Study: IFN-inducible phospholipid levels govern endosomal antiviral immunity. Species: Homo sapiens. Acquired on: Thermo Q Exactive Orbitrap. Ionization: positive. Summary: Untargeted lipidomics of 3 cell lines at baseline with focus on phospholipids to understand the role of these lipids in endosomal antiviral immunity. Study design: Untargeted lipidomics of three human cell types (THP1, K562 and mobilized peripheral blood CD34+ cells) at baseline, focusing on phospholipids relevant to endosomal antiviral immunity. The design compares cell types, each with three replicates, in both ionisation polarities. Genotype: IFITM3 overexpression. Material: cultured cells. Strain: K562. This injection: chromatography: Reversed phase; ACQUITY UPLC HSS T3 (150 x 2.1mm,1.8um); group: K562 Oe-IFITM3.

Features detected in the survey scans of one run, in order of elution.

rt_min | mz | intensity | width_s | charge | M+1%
12.75 | 141.1493 | 1.1e4 | 22 | - | -
12.77 | 576.1914 | 1.0e4 | 33 | - | -
12.77 | 578.9025 | 1.0e4 | 31 | - | -
12.77 | 197.1938 | 8.2e3 | 9 | - | -
12.77 | 473.2647 | 6.2e3 | 19 | - | -
12.78 | 141.1333 | 4.7e4 | 12 | - | -
12.78 | 142.1444 | 2.0e4 | 42 | - | -
12.78 | 127.1184 | 1.9e4 | 14 | - | -
12.78 | 161.1537 | 8.1e3 | 10 | - | -
12.78 | 169.1085 | 6.8e3 | 26 | - | -
12.78 | 167.0341 | 6.3e3 | 12 | - | -
12.78 | 134.1176 | 6.1e3 | 5 | - | -
12.80 | 248.0653 | 7.9e3 | 5 | - | -
12.80 | 127.1309 | 6.2e3 | 11 | - | -
12.80 | 151.1231 | 5.8e3 | 12 | - | -
12.81 | 169.1776 | 2.2e4 | 43 | - | -
12.81 | 810.5570 | 2.0e4 | 232 | - | -
12.81 | 548.9137 | 8.2e3 | 9 | - | -
12.81 | 197.2106 | 8.0e3 | 8 | - | -
12.81 | 125.1157 | 6.9e3 | 34 | - | -
12.81 | 473.2503 | 6.5e3 | 10 | - | -
12.81 | 166.1228 | 6.2e3 | 24 | - | -
12.83 | 185.1285 | 7.0e3 | 37 | - | -
12.83 | 492.4039 | 6.3e3 | 5 | - | -
12.83 | 283.1174 | 5.9e3 | 5 | - | -
12.83 | 534.4508 | 7.0e3 | 19 | - | -
12.83 | 243.1784 | 6.1e3 | 12 | - | -
12.86 | 182.1735 | 6.7e3 | 15 | - | -
12.86 | 272.1855 | 6.6e3 | 15 | - | -
12.86 | 155.1666 | 1.1e4 | 19 | - | -
12.86 | 172.9758 | 6.8e3 | 7 | - | -
12.89 | 262.2378 | 6.2e3 | 27 | - | -
12.89 | 197.2104 | 9.1e3 | 17 | - | -
12.91 | 452.3212 | 6.8e3 | 24 | - | -
12.92 | 585.2431 | 5.9e3 | 5 | - | -
12.92 | 168.1385 | 5.9e3 | 17 | - | -
12.94 | 127.1185 | 2.2e4 | 17 | - | -
12.94 | 612.2620 | 8.0e3 | 20 | - | -
12.94 | 227.2005 | 6.8e3 | 17 | - | -
12.94 | 224.1646 | 5.9e3 | 3 | - | -
12.95 | 132.1336 | 3.8e4 | 29 | - | -
12.95 | 722.2615 | 9.8e3 | 19 | - | -
12.97 | 155.1752 | 1.3e4 | 28 | - | -
12.97 | 592.1609 | 6.7e3 | 12 | - | -
12.97 | 174.1853 | 6.2e3 | 11 | - | -
12.98 | 516.2366 | 2.0e4 | 24 | - | -
12.98 | 351.0016 | 8.6e3 | 19 | - | -
12.98 | 565.1420 | 8.2e3 | 24 | - | -
12.98 | 176.1645 | 7.7e3 | 55 | - | -
12.98 | 680.4822 | 6.7e3 | 12 | - | -
13.00 | 637.2851 | 1.8e4 | 29 | - | -
13.00 | 601.2140 | 1.8e4 | 29 | - | -
13.00 | 155.1341 | 1.4e4 | 12 | - | -
13.00 | 370.1655 | 1.1e4 | 36 | - | -
13.00 | 751.5599 | 8.9e3 | 33 | - | -
13.01 | 395.1877 | 3.4e4 | 33 | - | -
13.01 | 480.1653 | 1.8e4 | 29 | - | -
13.01 | 610.2656 | 1.4e4 | 36 | - | -
13.01 | 628.2325 | 1.3e4 | 27 | - | -
13.01 | 144.1747 | 1.1e4 | 109 | - | -
13.01 | 397.1846 | 1.1e4 | 33 | - | -
13.01 | 585.2434 | 8.3e3 | 10 | - | -
13.01 | 411.2995 | 7.9e3 | 14 | - | -
13.01 | 898.6067 | 7.6e3 | 40 | - | -
13.01 | 145.1417 | 7.1e3 | 19 | - | -
13.01 | 154.0937 | 6.7e3 | 6 | - | -
13.01 | 234.9174 | 6.4e3 | 5 | - | -
13.01 | 326.3780 | 6.0e3 | 6 | - | -
13.01 | 178.1591 | 6.0e3 | 14 | - | -
13.01 | 369.3511 | 5.9e3 | 9 | - | -
13.01 | 664.4565 | 5.9e3 | 9 | - | -
13.03 | 386.1352 | 2.6e4 | 33 | - | -
13.03 | 169.1639 | 2.0e4 | 22 | - | -
13.03 | 238.2124 | 1.6e4 | 44 | - | -
13.03 | 664.3030 | 1.3e4 | 19 | - | -
13.03 | 183.1939 | 1.2e4 | 11 | - | -
13.03 | 159.0418 | 9.0e3 | 31 | - | -
13.03 | 796.7358 | 8.5e3 | 5 | - | -
13.03 | 132.1546 | 8.4e3 | 36 | - | -
13.03 | 879.3807 | 7.8e3 | 5 | - | -
13.03 | 188.1434 | 7.7e3 | 28 | - | -
13.03 | 223.1765 | 6.4e3 | 14 | - | -
13.03 | 855.5843 | 6.0e3 | 19 | - | -
13.03 | 159.1573 | 5.9e3 | 18 | - | -
13.03 | 700.5702 | 5.9e3 | 5 | - | -
13.03 | 155.2079 | 1.8e4 | 13 | - | -
13.03 | 359.1163 | 1.5e4 | 48 | - | -
13.03 | 141.1849 | 1.5e4 | 21 | - | -
13.06 | 155.1486 | 6.3e4 | 45 | - | -
13.06 | 141.1331 | 5.0e4 | 27 | - | -
13.06 | 257.1276 | 1.4e4 | 36 | - | -
13.06 | 186.1853 | 8.8e3 | 64 | - | -
13.06 | 686.5551 | 7.3e3 | 3 | - | -
13.06 | 223.0057 | 6.1e3 | 8 | - | -
13.06 | 169.2311 | 6.0e3 | 18 | - | -
13.06 | 265.0867 | 5.8e4 | 43 | - | -
13.06 | 155.0874 | 5.1e4 | 43 | - | -
13.06 | 422.2064 | 2.9e4 | 29 | - | -
13.06 | 383.2686 | 2.4e4 | 34 | - | -
13.06 | 507.1836 | 2.2e4 | 24 | - | -
13.06 | 368.1685 | 1.9e4 | 33 | - | -
13.06 | 301.1578 | 1.7e4 | 26 | - | -
13.06 | 574.1948 | 1.6e4 | 31 | - | -
13.06 | 543.2548 | 1.3e4 | 31 | - | -
13.06 | 489.2169 | 1.2e4 | 32 | - | -
13.06 | 453.1457 | 1.0e4 | 40 | - | -
13.06 | 491.2137 | 1.0e4 | 15 | - | -
13.06 | 549.1726 | 8.2e3 | 4 | - | -
13.06 | 695.2424 | 8.1e3 | 10 | - | -
13.06 | 241.1329 | 8.0e3 | 34 | - | -
13.06 | 159.1380 | 7.7e3 | 12 | - | -
13.06 | 583.2461 | 7.0e3 | 5 | - | -
13.06 | 236.0564 | 6.2e3 | 10 | - | -
13.06 | 471.1128 | 6.1e3 | 17 | - | -
13.09 | 507.2017 | 9.0e3 | 36 | - | -
13.09 | 183.1494 | 6.4e3 | 21 | - | -
13.09 | 397.2839 | 8.6e3 | 34 | - | -
13.09 | 299.2581 | 6.2e3 | 12 | - | -
13.09 | 757.6459 | 5.9e3 | 9 | - | -
13.11 | 222.2198 | 6.5e3 | 6 | - | -
13.11 | 185.1286 | 5.9e3 | 10 | - | -
13.12 | 368.2920 | 7.9e3 | 26 | - | -
13.12 | 822.7515 | 7.0e3 | 10 | - | -
13.12 | 768.7053 | 6.1e3 | 7 | - | -
13.14 | 213.2043 | 6.9e3 | 10 | - | -
13.14 | 220.0277 | 6.3e3 | 16 | - | -
13.14 | 169.1088 | 6.3e3 | 16 | - | -
13.15 | 172.9757 | 7.4e3 | 9 | - | -
13.15 | 351.0014 | 7.1e3 | 9 | - | -
13.15 | 567.3284 | 6.8e3 | 12 | - | -
13.15 | 361.1134 | 6.3e3 | 6 | - | -
13.15 | 200.1839 | 6.2e3 | 7 | - | -
13.18 | 457.3202 | 1.2e4 | 26 | - | -
13.18 | 240.0648 | 6.3e3 | 38 | - | -
13.18 | 628.9577 | 5.9e3 | 10 | - | -
13.20 | 155.1479 | 6.1e4 | 34 | - | -
13.20 | 429.2892 | 1.9e4 | 28 | - | -
13.20 | 443.3050 | 1.9e4 | 40 | - | -
13.20 | 395.3118 | 1.9e4 | 28 | - | -
13.20 | 480.9262 | 1.6e4 | 22 | - | -
13.20 | 546.9555 | 1.5e4 | 37 | - | -
13.20 | 562.9291 | 1.4e4 | 50 | - | -
13.20 | 519.1934 | 1.2e4 | 28 | - | -
13.20 | 530.9812 | 1.0e4 | 64 | - | -
13.20 | 655.3806 | 9.7e3 | 21 | - | -
13.20 | 496.8999 | 8.1e3 | 10 | - | -
13.20 | 699.4061 | 8.0e3 | 14 | - | -
13.20 | 181.1126 | 7.7e3 | 34 | - | -
13.20 | 360.2435 | 7.7e3 | 27 | - | -
13.20 | 478.3887 | 7.7e3 | 14 | - | -
13.20 | 158.1177 | 7.2e3 | 8 | - | -
13.20 | 548.9134 | 7.0e3 | 14 | - | -
13.21 | 172.1607 | 6.7e3 | 17 | - | -
13.21 | 266.2591 | 6.4e3 | 9 | - | -
13.23 | 796.7367 | 7.8e3 | 11 | - | -
13.23 | 461.3589 | 7.5e3 | 33 | - | -
13.23 | 459.3505 | 6.2e3 | 15 | - | -
13.24 | 141.1862 | 1.3e4 | 11 | - | -
13.24 | 197.2105 | 7.7e3 | 5 | - | -
13.24 | 515.4235 | 7.5e3 | 22 | - | -
13.24 | 292.8758 | 7.3e3 | 22 | - | -
13.26 | 183.1941 | 1.3e4 | 19 | - | -
13.26 | 382.9491 | 1.2e4 | 77 | - | -
13.26 | 155.1665 | 8.3e3 | 5 | - | -
13.26 | 141.1499 | 8.1e3 | 9 | - | -
13.26 | 207.1381 | 7.9e3 | 7 | - | -
13.26 | 126.0915 | 1.2e4 | 20 | - | -
13.26 | 141.1207 | 1.2e4 | 33 | - | -
13.26 | 132.1219 | 1.0e4 | 28 | - | -
13.26 | 448.3498 | 8.0e3 | 27 | - | -
13.26 | 205.0859 | 6.1e3 | 5 | - | -
13.29 | 234.9173 | 7.6e3 | 9 | - | -
13.29 | 214.2166 | 6.1e3 | 8 | - | -
13.29 | 141.1332 | 5.1e4 | 31 | - | -
13.29 | 450.9361 | 6.3e3 | 3 | - | -
13.31 | 156.1020 | 6.8e3 | 5 | - | -
13.32 | 127.1182 | 2.2e4 | 26 | - | -
13.32 | 492.1746 | 1.5e4 | 17 | - | -
13.32 | 183.1778 | 1.2e4 | 7 | - | -
13.32 | 126.0916 | 1.2e4 | 4 | - | -
13.32 | 131.0817 | 7.0e3 | 6 | - | -
13.32 | 203.0877 | 6.8e3 | 24 | - | -
13.32 | 182.1734 | 5.8e3 | 7 | - | -
13.34 | 169.1639 | 1.6e4 | 7 | - | -
13.35 | 277.0965 | 6.1e4 | 12 | - | -
13.35 | 141.1340 | 4.1e4 | 9 | - | -
13.35 | 398.1447 | 1.5e4 | 14 | - | -
13.35 | 155.1650 | 1.3e4 | 51 | - | -
13.35 | 483.1227 | 1.3e4 | 9 | - | -
13.37 | 144.0380 | 6.6e4 | 17 | - | -
13.37 | 295.0796 | 1.2e4 | 7 | - | -
13.37 | 267.9662 | 1.1e4 | 5 | - | -
13.38 | 306.2039 | 5.8e4 | 7 | - | -
13.38 | 229.0159 | 2.1e4 | 5 | - | -
13.38 | 175.0719 | 1.6e4 | 9 | - | -
13.38 | 241.0250 | 1.3e4 | 6 | - | -
13.40 | 210.1350 | 5.9e4 | 5 | - | -
13.40 | 181.1700 | 5.5e4 | 568 | - | -
13.40 | 197.0534 | 5.1e4 | 5 | - | -
13.40 | 290.2691 | 4.2e4 | 5 | - | -
